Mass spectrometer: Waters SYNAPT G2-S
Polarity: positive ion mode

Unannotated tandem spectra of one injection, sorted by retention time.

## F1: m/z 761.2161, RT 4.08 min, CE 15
mz;Abund
147.0640;26
221.0848;31
222.0844;36
281.0501;100
282.0511;84
283.0467;48
283.0533;24
341.0156;60
342.0174;39
343.0178;37
357.0635;25
429.0860;26
431.0859;31
504.1059;23

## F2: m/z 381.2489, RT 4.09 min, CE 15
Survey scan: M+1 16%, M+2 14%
mz;Abund
107.0874;36
133.1031;50
181.0964;35
182.0978;64
196.8754;36
238.9687;35
240.2373;59
248.1570;54
256.0961;40
324.3307;46
324.9891;49
325.2246;35
341.0249;54
342.0222;100

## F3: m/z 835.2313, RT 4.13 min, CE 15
mz;Abund
147.0656;23
221.0830;25
221.0894;22
223.0827;20
266.9985;28
268.9954;18
281.0502;54
282.0505;30
284.0461;27
333.0302;62
343.0085;19
355.0683;100
356.0721;38
357.0669;67

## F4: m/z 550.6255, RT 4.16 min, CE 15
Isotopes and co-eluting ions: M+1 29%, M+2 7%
mz;Abund
112.8988;2
114.8921;2
174.8895;2
196.0537;2
221.2290;2
298.3499;11
299.3496;3
327.0781;2
351.1028;2
399.2838;3
495.2498;2
502.0675;2
534.4329;2
550.6271;100

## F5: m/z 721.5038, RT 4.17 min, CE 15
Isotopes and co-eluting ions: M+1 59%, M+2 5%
mz;Abund
147.0830;74
175.0138;95
212.1254;74
222.0913;74
372.6521;91
402.1370;65
454.8095;72
462.2517;67
468.4125;100
499.1534;86
520.5367;70
645.6714;70
647.2433;84
704.6318;70

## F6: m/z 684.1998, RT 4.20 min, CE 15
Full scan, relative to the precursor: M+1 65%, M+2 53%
mz;Abund
147.0660;14
207.0322;35
221.0847;29
222.0852;14
266.9984;25
281.0518;19
282.0547;16
324.9883;16
341.0182;100
342.0172;24
343.0164;26
355.0677;32
429.0884;33
684.1998;14

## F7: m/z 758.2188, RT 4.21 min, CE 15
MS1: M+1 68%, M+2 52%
mz;Abund
147.0656;25
152.1024;19
207.0312;13
221.0796;10
221.0862;17
281.0516;100
282.0507;16
326.9641;24
341.0178;36
342.0184;16
355.0701;17
415.0372;13
429.0908;13
503.1050;14

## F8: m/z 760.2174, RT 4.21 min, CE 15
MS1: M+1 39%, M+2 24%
mz;Abund
147.0643;29
207.0315;41
221.0826;23
222.0849;23
266.9994;17
281.0497;100
282.0520;94
283.0476;19
326.9673;21
341.0159;53
341.0233;24
342.0208;30
355.0677;22
356.0659;15

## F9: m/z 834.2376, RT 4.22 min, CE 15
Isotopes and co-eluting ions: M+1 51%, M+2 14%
mz;Abund
147.0679;22
207.0315;17
221.0844;29
222.0865;21
266.9972;20
267.0038;17
267.9993;22
281.0489;59
282.0499;40
341.0172;23
355.0627;23
355.0714;100
356.0676;56
357.0695;38

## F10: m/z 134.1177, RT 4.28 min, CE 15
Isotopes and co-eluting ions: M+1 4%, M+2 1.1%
mz;Abund
108.0809;100
121.0910;63
134.1167;59

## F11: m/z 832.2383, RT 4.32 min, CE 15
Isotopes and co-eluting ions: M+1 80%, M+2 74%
mz;Abund
147.0663;19
207.0305;18
221.0833;61
266.9991;37
281.0504;86
282.0562;12
326.9674;13
341.0177;29
342.0203;12
355.0684;100
356.0688;39
357.0692;23
415.0378;15
832.2421;10

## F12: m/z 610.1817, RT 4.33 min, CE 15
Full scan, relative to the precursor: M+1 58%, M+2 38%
mz;Abund
147.0648;22
221.0852;81
266.9991;88
267.9992;39
268.9926;20
269.0011;15
281.0512;100
283.0451;15
326.9664;25
355.0656;94
355.0730;67
356.0717;36
357.0691;27
400.9836;25

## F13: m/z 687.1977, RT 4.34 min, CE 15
mz;Abund
147.0641;36
207.0333;43
208.0329;28
209.0275;37
222.0881;32
223.0829;38
266.9981;49
341.0203;100
342.0142;35
343.0074;27
343.0156;76
431.0823;86
432.0896;47
687.2003;40

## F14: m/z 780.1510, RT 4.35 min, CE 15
mz;Abund
179.1429;11
221.9101;14
256.9675;12
271.1551;10
366.7434;23
510.4518;20
551.5049;12
562.5451;14
642.4829;16
648.9417;14
690.2574;11
694.6168;11
772.2906;15
780.1500;100

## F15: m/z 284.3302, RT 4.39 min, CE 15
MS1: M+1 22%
mz;Abund
128.8298;46
140.1098;4
156.8873;14
196.1160;5
214.1609;5
240.2366;9
243.1854;4
247.0082;4
250.9678;7
259.2239;5
266.9934;5
268.2662;4
268.2964;8
284.3306;100

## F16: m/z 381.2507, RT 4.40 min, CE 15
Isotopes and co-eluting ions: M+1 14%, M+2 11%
mz;Abund
134.0580;28
135.0827;29
168.1013;32
177.1000;41
212.1093;44
224.9078;32
241.2377;39
273.0909;21
324.1033;50
324.9856;33
325.9942;36
326.9930;48
341.0209;70
381.2549;100

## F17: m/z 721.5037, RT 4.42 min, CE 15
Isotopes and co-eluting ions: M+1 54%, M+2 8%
mz;Abund
163.1118;55
182.1574;100
187.1705;95
209.0801;89
292.7664;64
425.7705;55
439.9684;75
537.5853;66
550.4823;55
604.1127;70
645.9719;68
661.0728;66
707.8495;70
721.5084;82

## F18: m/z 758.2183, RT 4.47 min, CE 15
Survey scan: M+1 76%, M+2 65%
mz;Abund
147.0646;28
207.0318;15
221.0830;41
266.9984;15
281.0506;100
282.0516;27
326.9637;24
341.0151;45
342.0174;17
355.0719;20
415.0397;11
416.0355;13
429.0888;14
503.1069;15

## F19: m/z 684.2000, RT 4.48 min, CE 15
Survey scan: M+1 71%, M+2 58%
mz;Abund
147.0664;20
207.0327;32
221.0832;40
266.9993;36
267.9981;12
281.0519;17
324.9848;11
341.0165;100
342.0176;27
343.0132;13
355.0694;31
400.9834;17
429.0863;49
430.0907;18

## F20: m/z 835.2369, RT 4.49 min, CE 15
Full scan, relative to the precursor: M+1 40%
mz;Abund
149.0462;28
207.0354;26
221.0802;31
223.0795;43
268.0004;37
268.9954;29
281.0487;87
282.0501;37
283.0430;64
355.0629;26
355.0727;70
357.0641;100
358.0623;33
835.2448;37

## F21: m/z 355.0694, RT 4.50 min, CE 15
mz;Abund
122.0829;10
174.1222;12
201.1524;14
207.0289;11
249.1408;13
250.9708;19
267.0008;100
267.9995;19
296.3026;10
297.2973;14
325.1683;16
337.3215;12
341.0189;42
355.0696;10

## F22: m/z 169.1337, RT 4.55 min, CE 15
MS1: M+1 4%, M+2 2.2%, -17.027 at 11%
mz;Abund
109.0722;44
151.1207;100
153.1387;68
169.1322;44

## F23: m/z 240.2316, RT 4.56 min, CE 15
mz;Abund
124.0711;70
125.0975;58
140.9668;67
141.1388;98
148.0639;74
158.9767;72
166.0698;70
180.1747;65
192.9936;40
199.1292;54
200.0840;63
223.1154;70
225.0717;47
240.2296;100

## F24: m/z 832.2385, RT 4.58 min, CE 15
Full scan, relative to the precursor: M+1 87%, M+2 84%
mz;Abund
147.0671;21
207.0345;9
221.0847;48
266.9979;35
268.0003;10
281.0505;76
282.0508;14
341.0167;27
355.0685;100
356.0713;36
357.0637;20
400.9853;15
429.0851;11
832.2401;12

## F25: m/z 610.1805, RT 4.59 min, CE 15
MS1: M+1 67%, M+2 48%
mz;Abund
147.0665;24
149.0440;15
221.0860;35
222.0827;22
266.9982;100
267.9971;12
268.9962;30
281.0511;56
283.0494;12
299.0621;11
355.0629;35
355.0720;55
356.0714;38
400.9860;31

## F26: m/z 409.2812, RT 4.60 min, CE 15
mz;Abund
142.0795;69
144.9308;80
165.7911;91
183.1173;77
204.0900;83
214.1401;66
218.1678;94
268.2600;72
288.0994;89
337.2473;74
365.3006;83
365.3275;63
382.2494;89
395.3513;100

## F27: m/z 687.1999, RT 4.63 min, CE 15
mz;Abund
221.0841;84
267.0012;34
281.0497;33
326.9862;72
341.0130;38
341.0197;37
342.0152;47
343.0161;100
344.0139;57
355.0742;46
402.9818;39
431.0847;69
432.0863;34
433.0809;36

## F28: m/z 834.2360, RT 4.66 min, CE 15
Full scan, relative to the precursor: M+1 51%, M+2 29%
mz;Abund
147.0649;26
149.0438;19
221.0847;60
222.0850;26
281.0502;100
282.0479;50
283.0441;20
283.0506;28
341.0185;28
343.0135;23
355.0695;86
356.0706;69
357.0662;43
834.2354;55

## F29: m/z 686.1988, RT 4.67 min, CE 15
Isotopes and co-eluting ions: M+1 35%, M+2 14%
mz;Abund
147.0667;32
207.0356;41
221.0816;56
266.9998;28
281.0509;42
341.0169;100
342.0168;62
342.0251;36
343.0130;38
357.0706;51
429.0844;61
430.0881;36
431.0810;28
686.2017;29

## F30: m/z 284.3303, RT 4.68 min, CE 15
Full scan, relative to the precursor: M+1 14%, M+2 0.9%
mz;Abund
104.0698;5
146.0981;7
166.1571;6
169.1370;7
196.9992;16
206.0169;5
210.9934;6
237.0930;5
241.0882;5
250.9697;6
256.1143;5
270.1985;5
273.1705;8
284.3301;100

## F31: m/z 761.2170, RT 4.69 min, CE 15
mz;Abund
147.0648;50
148.0683;45
207.0307;46
221.0839;78
222.0852;42
266.9981;65
281.0475;98
281.0551;88
283.0504;71
328.9621;44
341.0171;85
342.0138;47
343.0176;100
761.2111;56

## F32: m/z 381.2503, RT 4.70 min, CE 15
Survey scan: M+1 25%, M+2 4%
mz;Abund
159.9487;67
182.0735;43
188.1494;34
227.0468;57
248.0427;43
312.2712;47
325.9814;58
325.9930;55
338.2995;36
341.0199;100
342.0260;46
350.2519;38
351.1805;38
381.2515;87

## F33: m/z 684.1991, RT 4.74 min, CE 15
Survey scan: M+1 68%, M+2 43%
mz;Abund
147.0645;16
207.0325;31
221.0831;32
266.9983;22
281.0522;12
324.9863;18
341.0172;100
342.0148;26
343.0164;21
355.0688;36
356.0690;11
429.0885;30
430.0855;16
684.2037;17

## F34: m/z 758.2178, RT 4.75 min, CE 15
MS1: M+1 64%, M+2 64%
mz;Abund
147.0653;25
207.0319;12
221.0828;27
281.0502;100
282.0500;23
283.0480;23
326.9667;9
341.0168;48
341.0238;13
342.0185;16
343.0125;13
355.0701;16
429.0826;9
758.2253;9

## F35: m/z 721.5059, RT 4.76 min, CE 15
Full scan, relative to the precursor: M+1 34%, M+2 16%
mz;Abund
176.8778;47
311.2377;47
326.3157;83
349.1459;47
429.0782;50
501.1434;41
543.1860;47
601.6711;58
615.6138;41
622.8577;49
679.6736;75
691.3629;50
711.7155;52
721.5074;100

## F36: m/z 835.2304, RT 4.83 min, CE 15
mz;Abund
209.0300;25
221.0845;58
222.0858;32
266.9996;36
281.0491;100
282.0515;48
283.0475;28
284.0510;35
355.0650;25
355.0756;35
356.0668;41
357.0635;66
357.0727;30
835.2341;28

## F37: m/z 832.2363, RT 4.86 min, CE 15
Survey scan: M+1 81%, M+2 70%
mz;Abund
147.0645;27
207.0320;19
221.0844;61
222.0839;13
266.9979;47
281.0499;77
282.0519;18
341.0183;40
355.0692;100
356.0708;38
357.0652;14
357.0744;12
429.0869;11
832.2373;17

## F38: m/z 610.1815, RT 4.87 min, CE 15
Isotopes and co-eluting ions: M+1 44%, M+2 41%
mz;Abund
118.8921;100
147.0657;16
221.0824;48
266.9978;78
267.9999;25
281.0444;21
281.0518;48
282.0513;18
326.9669;16
355.0678;83
355.0747;30
356.0687;46
357.0703;22
400.9815;50

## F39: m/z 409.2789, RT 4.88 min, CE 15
mz;Abund
109.0989;9
122.9562;100
135.0794;7
149.0980;7
156.0882;9
244.2852;7
268.2635;7
310.2745;8
312.1637;8
366.3793;10
370.0382;9
392.2952;9
399.1905;7
409.2749;11

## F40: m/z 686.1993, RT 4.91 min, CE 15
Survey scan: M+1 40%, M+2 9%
mz;Abund
147.0664;43
148.0688;32
207.0312;46
221.0823;53
266.9973;47
267.9979;35
281.0496;48
341.0167;84
342.0187;89
343.0102;41
343.0169;100
355.0622;39
431.0780;89
686.1960;32

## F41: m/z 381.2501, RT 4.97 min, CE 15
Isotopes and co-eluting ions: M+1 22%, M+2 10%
mz;Abund
100.1109;59
108.0898;74
112.8956;74
174.1325;87
201.1234;54
240.2420;65
263.1091;59
264.1772;57
268.1662;98
272.1853;54
282.2425;65
324.9880;85
337.3258;57
381.2502;100

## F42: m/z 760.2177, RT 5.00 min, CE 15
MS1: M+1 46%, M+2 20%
mz;Abund
147.0657;18
207.0339;29
221.0829;27
266.9958;16
281.0499;100
282.0527;43
283.0430;20
283.0502;32
341.0166;40
342.0193;18
343.0121;19
355.0731;14
760.2092;18
760.2255;14

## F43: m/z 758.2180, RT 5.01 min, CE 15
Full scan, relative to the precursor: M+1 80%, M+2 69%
mz;Abund
147.0644;19
147.0686;10
207.0336;17
221.0851;33
281.0504;100
282.0510;21
341.0165;36
343.0143;13
355.0704;20
415.0364;24
429.0893;12
430.0880;9
503.1092;10
758.2243;11

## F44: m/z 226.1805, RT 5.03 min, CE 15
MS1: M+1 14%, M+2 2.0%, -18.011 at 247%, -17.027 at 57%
mz;Abund
128.0650;76
135.0831;69
136.0766;36
137.0809;78
146.0770;53
151.0776;71
153.0936;80
155.1149;73
165.1276;60
168.0575;56
170.1189;73
209.1293;89
209.1499;100
210.0962;47

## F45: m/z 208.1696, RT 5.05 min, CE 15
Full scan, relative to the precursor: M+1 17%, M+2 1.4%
mz;Abund
136.0764;7
148.0725;5
151.0988;5
162.0928;19
163.0957;6
176.1083;10
177.1151;10
178.1231;36
192.1368;62
192.1418;17
193.1452;41
194.1437;12
194.1503;10
208.1693;100

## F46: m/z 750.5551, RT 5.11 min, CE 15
mz;Abund
133.0884;6
222.0946;2
322.7668;2
329.0903;3
330.2741;3
419.1148;2
454.1605;3
474.0890;3
551.3241;3
627.4331;3
675.1384;2
701.2535;3
715.3148;2
750.5593;100

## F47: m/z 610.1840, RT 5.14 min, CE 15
mz;Abund
147.0654;20
221.0844;49
265.0192;23
266.9976;68
267.9987;20
281.0498;45
281.0564;15
282.0495;19
326.9637;25
355.0674;100
356.0700;31
357.0618;14
400.9794;19
610.1795;15

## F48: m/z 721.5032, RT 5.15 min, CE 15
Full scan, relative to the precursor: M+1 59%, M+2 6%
mz;Abund
118.1214;34
350.0591;40
352.8105;31
388.6763;39
484.3964;36
565.5513;37
579.3557;30
650.5199;29
668.6692;29
678.3911;28
692.9244;48
713.3521;37
721.4991;52
721.5112;100

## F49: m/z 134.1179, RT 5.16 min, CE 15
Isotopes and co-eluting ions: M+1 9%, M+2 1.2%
mz;Abund
106.5458;52
108.0808;100
118.5173;33
134.1186;61

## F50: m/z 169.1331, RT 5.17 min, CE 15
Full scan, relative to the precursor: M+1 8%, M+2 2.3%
mz;Abund
105.9353;36
115.0540;100
135.0947;49
136.1144;62

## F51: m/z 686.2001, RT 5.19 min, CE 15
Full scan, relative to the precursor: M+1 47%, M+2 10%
mz;Abund
207.0303;33
208.0321;27
221.0869;36
268.9948;23
282.0522;36
341.0196;100
342.0133;32
342.0214;45
343.0108;52
343.0221;27
344.0143;34
355.0718;26
430.0893;60
431.0851;34

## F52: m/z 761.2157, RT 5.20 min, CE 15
mz;Abund
147.0665;54
149.0640;23
208.0316;25
221.0835;38
222.0841;25
281.0489;92
282.0518;100
283.0481;89
328.9675;29
341.0189;51
342.0186;50
343.0173;43
417.0344;36
431.0819;34

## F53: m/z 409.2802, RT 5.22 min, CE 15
mz;Abund
119.0870;22
126.1285;23
141.1018;17
147.0645;18
162.8969;17
194.9123;49
198.1044;27
268.2622;18
269.1792;17
269.2582;13
323.3442;19
347.0721;20
352.2831;38
398.3488;100

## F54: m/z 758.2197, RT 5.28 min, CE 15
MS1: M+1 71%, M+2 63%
mz;Abund
147.0661;34
207.0310;12
221.0849;41
266.9997;15
281.0504;100
282.0489;14
326.9655;18
341.0147;35
341.0234;18
342.0152;14
355.0722;13
415.0356;17
429.0899;12
503.1101;18

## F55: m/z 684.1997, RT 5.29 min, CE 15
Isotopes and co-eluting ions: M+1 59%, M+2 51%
mz;Abund
147.0663;31
207.0321;60
209.0297;11
221.0840;55
266.9980;22
281.0520;28
341.0171;100
342.0181;33
343.0102;11
343.0165;19
355.0709;27
429.0882;40
430.0883;21
431.0840;15

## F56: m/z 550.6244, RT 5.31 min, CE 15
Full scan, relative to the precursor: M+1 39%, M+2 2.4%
mz;Abund
102.0663;2
112.8942;2
149.1449;2
176.8739;2
298.3464;16
299.3513;5
312.1890;2
383.4061;2
443.1269;4
503.8245;2
504.1754;4
532.1741;2
539.0220;2
550.6263;100

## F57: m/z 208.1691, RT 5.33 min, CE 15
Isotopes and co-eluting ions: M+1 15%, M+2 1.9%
mz;Abund
149.0859;5
151.0981;8
162.0893;6
162.0943;7
163.1009;5
165.1157;5
176.1081;15
177.1140;6
177.1187;6
178.1219;23
192.1381;59
193.1462;35
193.1673;4
208.1696;100

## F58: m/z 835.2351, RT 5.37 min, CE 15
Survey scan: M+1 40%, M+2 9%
mz;Abund
221.0849;100
222.0857;83
223.0834;34
266.9989;40
281.0495;68
281.0567;37
282.0533;38
341.0175;44
355.0708;81
356.0624;41
356.0706;55
357.0678;71
358.0659;53
533.8256;62

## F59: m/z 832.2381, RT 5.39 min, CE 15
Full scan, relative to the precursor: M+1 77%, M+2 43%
mz;Abund
147.0669;24
221.0843;40
266.9968;28
281.0503;96
282.0511;13
283.0475;12
326.9670;9
341.0158;27
343.0144;13
355.0691;100
356.0698;38
357.0609;10
357.0699;17
832.2376;11

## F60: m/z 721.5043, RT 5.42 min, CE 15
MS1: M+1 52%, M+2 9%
mz;Abund
178.1314;56
229.7337;46
298.2817;56
311.0863;49
311.2926;100
374.3338;38
436.1945;63
455.0930;38
480.2772;49
492.8061;49
531.8694;79
541.8444;59
710.3815;61
721.5092;58

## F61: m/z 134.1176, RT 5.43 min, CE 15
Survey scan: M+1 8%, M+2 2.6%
mz;Abund
134.1152;100

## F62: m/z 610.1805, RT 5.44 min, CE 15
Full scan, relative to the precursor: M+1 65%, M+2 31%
mz;Abund
147.0671;10
207.0294;9
221.0845;52
222.0907;8
250.9691;14
265.0159;8
266.9991;61
281.0514;42
355.0686;100
356.0631;10
356.0722;20
357.0655;7
357.0727;9
400.9805;15

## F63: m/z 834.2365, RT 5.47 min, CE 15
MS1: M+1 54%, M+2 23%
mz;Abund
147.0659;39
221.0840;95
222.0856;29
266.9985;78
268.0010;29
281.0506;100
282.0491;53
283.0496;84
341.0205;38
355.0690;92
356.0721;79
357.0661;96
374.1491;68
834.2401;38

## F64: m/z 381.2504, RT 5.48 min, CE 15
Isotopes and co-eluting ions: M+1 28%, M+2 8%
mz;Abund
125.1065;37
152.1460;70
181.0623;33
240.2318;44
247.1910;35
311.2147;54
312.1354;44
341.0188;57
362.1841;34
367.2596;46
367.3352;31
372.2051;32
373.8990;44
381.2547;100

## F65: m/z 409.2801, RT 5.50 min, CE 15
mz;Abund
105.0710;49
137.1009;45
173.0786;55
186.1065;80
225.0651;52
227.1215;50
229.1926;48
268.2679;47
272.1063;52
308.2119;80
365.2979;100
394.4063;52
396.3925;48
409.2786;73

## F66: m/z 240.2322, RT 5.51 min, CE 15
mz;Abund
115.0539;40
116.9866;44
133.0654;78
139.0757;56
140.1046;42
157.1028;74
170.0707;42
170.0935;62
173.0706;62
180.9411;50
182.0160;48
184.1822;70
211.0555;100
240.2325;68

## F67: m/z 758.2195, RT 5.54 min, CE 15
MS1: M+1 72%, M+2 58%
mz;Abund
147.0663;15
207.0327;18
221.0851;20
268.0002;7
281.0506;100
282.0503;31
283.0461;7
326.9610;7
341.0164;44
342.0115;7
355.0689;21
415.0318;16
417.0358;9
503.1069;9

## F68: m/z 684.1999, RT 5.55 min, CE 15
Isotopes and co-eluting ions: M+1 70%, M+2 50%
mz;Abund
147.0647;19
207.0305;27
221.0846;32
266.9984;36
281.0515;29
341.0171;100
342.0174;48
343.0161;29
355.0681;46
400.9825;19
429.0878;61
430.0897;32
431.0807;24
684.1998;22

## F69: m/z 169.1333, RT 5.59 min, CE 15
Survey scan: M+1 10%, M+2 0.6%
mz;Abund
111.0917;45
122.0307;100
138.0529;43
169.1312;61

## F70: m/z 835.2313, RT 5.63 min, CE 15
mz;Abund
221.0771;32
221.0852;37
266.9936;28
266.9998;42
281.0521;36
282.0497;67
283.0469;28
341.0185;58
355.0624;33
355.0706;100
356.0689;53
357.0609;61
357.0694;67
563.4983;31

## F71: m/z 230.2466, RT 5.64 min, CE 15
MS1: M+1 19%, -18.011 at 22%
mz;Abund
112.9249;54
114.1269;27
145.0755;41
165.1382;34
172.0860;66
176.1200;50
186.1035;38
189.0889;38
193.1345;34
212.2385;100
217.1006;30

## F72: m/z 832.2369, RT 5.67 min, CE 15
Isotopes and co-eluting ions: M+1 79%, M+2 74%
mz;Abund
147.0659;12
207.0320;10
221.0849;39
266.9982;25
281.0507;60
282.0505;26
326.9624;11
341.0179;17
355.0695;100
356.0689;34
357.0675;11
400.9816;10
415.0365;17
832.2336;14

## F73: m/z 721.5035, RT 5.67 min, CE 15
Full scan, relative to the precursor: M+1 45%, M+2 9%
mz;Abund
107.1098;83
204.1240;47
212.1093;57
277.1892;47
277.8156;51
325.3555;54
390.1961;51
505.9385;47
507.4586;51
511.7608;47
544.9860;100
601.1725;50
657.2519;59
721.4958;62

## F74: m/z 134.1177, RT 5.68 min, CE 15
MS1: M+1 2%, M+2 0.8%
mz;Abund
109.7251;6
116.4129;11
122.3579;6
130.6235;100
131.4667;6
134.1186;11

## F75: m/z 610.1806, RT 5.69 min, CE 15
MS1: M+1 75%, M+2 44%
mz;Abund
147.0652;38
221.0841;39
222.0821;21
222.0874;16
266.9961;44
267.0026;44
267.9962;15
281.0508;84
326.9602;14
355.0692;100
357.0650;23
400.9882;23
415.0363;18
540.0775;23

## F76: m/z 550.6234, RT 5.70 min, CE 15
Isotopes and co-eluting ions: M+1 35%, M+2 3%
mz;Abund
123.1184;2
283.2642;3
291.1571;2
298.3449;4
299.3486;6
302.2086;2
310.1706;5
327.0790;9
328.0813;2
473.7429;3
491.2579;3
495.2643;3
523.1799;2
550.6253;100

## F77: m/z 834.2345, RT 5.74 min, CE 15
mz;Abund
147.0652;22
207.0320;19
221.0851;45
222.0855;45
266.9997;36
281.0511;99
282.0518;40
283.0504;23
341.0154;33
355.0698;100
356.0681;67
357.0672;44
402.9818;18
834.2402;30

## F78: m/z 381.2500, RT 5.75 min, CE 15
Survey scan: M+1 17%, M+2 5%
mz;Abund
107.0893;38
112.8937;32
212.1092;36
214.2570;30
232.0460;36
240.2278;35
240.2328;100
241.2343;40
249.1774;35
290.0812;41
347.7814;74
350.8245;30
355.1894;29
381.2477;84

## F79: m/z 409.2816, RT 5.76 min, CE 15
mz;Abund
107.0842;44
117.0716;77
119.0640;100
134.0605;45
160.9004;56
167.1588;48
201.1690;44
293.2518;48
317.3041;50
335.1605;48
351.1386;64
360.1410;44
360.2986;53
409.2758;97

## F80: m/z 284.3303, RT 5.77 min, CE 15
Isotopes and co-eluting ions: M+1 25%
mz;Abund
120.0878;5
160.1157;8
180.9412;4
183.0927;4
193.0616;6
198.0985;5
213.1096;4
224.0416;7
240.2282;5
251.9682;5
251.9912;8
266.0261;6
268.0140;4
284.3328;100

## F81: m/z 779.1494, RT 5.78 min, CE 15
mz;Abund
272.7368;14
282.9127;17
282.9760;13
322.2566;19
327.0948;14
338.3114;13
383.0920;16
484.3812;14
492.7723;14
496.9908;18
507.4482;21
509.4572;15
536.4748;22
779.1475;100

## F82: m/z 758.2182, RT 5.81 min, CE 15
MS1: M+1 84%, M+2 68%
mz;Abund
147.0655;22
149.0431;10
207.0300;13
221.0859;25
266.9984;12
281.0517;100
282.0514;29
326.9658;15
341.0172;48
342.0176;19
343.0141;12
355.0699;11
429.0887;11
758.2239;11

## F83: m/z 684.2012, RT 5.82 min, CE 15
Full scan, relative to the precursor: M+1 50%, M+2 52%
mz;Abund
147.0669;20
207.0318;47
221.0840;43
266.9977;20
281.0465;12
281.0540;12
324.9863;24
341.0163;100
342.0190;32
343.0166;21
355.0700;31
356.0641;12
429.0870;39
430.0877;28

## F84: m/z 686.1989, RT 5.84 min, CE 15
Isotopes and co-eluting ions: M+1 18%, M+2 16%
mz;Abund
147.0663;53
207.0332;47
221.0855;30
222.0901;20
281.0542;38
283.0478;33
341.0167;71
342.0196;47
343.0172;100
356.0690;29
357.0645;22
429.0822;32
431.0852;50
686.1959;23

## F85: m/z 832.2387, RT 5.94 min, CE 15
mz;Abund
147.0651;14
207.0313;15
221.0826;42
266.9973;26
267.0047;15
281.0500;79
282.0537;22
341.0144;22
355.0700;100
356.0694;38
400.9853;20
415.0419;15
416.0354;12
832.2383;20

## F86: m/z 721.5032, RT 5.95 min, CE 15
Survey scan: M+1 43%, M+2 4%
mz;Abund
139.9128;57
155.1195;90
176.8759;88
233.1928;61
236.8871;100
246.1884;57
314.2601;65
378.3860;65
411.3466;57
449.0175;57
483.9103;57
647.4277;82
714.9176;65
721.4953;73

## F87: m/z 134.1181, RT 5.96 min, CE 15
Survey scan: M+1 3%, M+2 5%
mz;Abund
134.1137;100

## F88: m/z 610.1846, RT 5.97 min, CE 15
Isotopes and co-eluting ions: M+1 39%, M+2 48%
mz;Abund
102.9048;28
147.0667;20
221.0822;34
221.0887;24
266.9951;52
267.0040;46
267.9978;22
268.9950;17
281.0482;39
282.0510;19
355.0683;100
356.0755;30
401.9863;16
548.9809;19

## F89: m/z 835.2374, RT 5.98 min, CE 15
mz;Abund
147.0660;38
221.0861;88
223.0840;34
266.9950;31
268.9966;29
281.0497;49
282.0502;71
283.0490;44
341.0205;28
355.0720;64
356.0627;35
356.0729;60
357.0674;100
358.0634;36

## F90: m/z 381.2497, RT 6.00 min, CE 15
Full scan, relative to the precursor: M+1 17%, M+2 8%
mz;Abund
124.9930;16
138.0619;18
140.1041;22
199.9444;20
210.1880;19
227.1552;17
228.9785;17
240.2320;29
289.8909;20
301.7605;18
307.1914;18
317.1117;100
339.1846;31
363.2415;15

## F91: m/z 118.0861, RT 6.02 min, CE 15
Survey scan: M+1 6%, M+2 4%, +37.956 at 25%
mz;Abund
118.0863;100
118.0902;27
